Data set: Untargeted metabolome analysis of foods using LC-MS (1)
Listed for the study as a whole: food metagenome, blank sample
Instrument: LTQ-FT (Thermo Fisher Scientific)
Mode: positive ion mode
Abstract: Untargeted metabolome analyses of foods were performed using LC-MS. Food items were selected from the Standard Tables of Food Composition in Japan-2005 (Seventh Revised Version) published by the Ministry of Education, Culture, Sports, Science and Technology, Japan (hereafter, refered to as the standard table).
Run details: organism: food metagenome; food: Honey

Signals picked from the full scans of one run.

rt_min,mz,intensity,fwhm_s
37.80,820.042,4.1e4,27
37.80,535.199,2.7e4,20
37.80,1016.274,2.7e4,24
37.86,983.846,6.2e4,29
37.86,984.645,4.3e4,15
37.86,793.197,4.3e4,24
37.86,793.025,3.1e4,12
37.86,441.222,2.2e4,29
37.86,250.201,1.8e4,23
37.86,271.081,1.3e4,92
37.90,951.836,6.9e4,24
37.90,951.436,5.7e4,28
37.90,952.234,4.8e4,18
37.90,750.203,3.3e4,172
37.90,705.300,2.8e4,58
37.90,517.714,2.7e4,98
37.95,952.036,6.1e4,21
37.95,555.336,3.5e4,26
37.95,417.242,3.4e4,11
37.95,446.195,3.2e4,9
37.95,967.418,2.8e4,88
37.95,747.083,2.2e4,115
37.95,560.318,2.0e4,29
37.95,613.695,1.6e4,48
37.95,483.215,1.6e4,14
38.00,951.635,7.2e4,24
38.00,641.255,6.0e4,21
38.00,398.202,3.4e4,46
38.00,494.270,3.3e4,14
38.00,612.643,3.3e4,102
38.00,569.317,2.6e4,12
38.00,1124.101,2.6e4,67
38.00,521.282,2.3e4,36
38.00,420.222,1.9e4,35
38.00,625.292,1.7e4,18
38.00,846.062,1.6e4,30
38.05,583.249,6.0e4,23
38.05,324.218,4.9e4,19
38.05,947.349,3.9e4,19
38.05,401.247,3.3e4,16
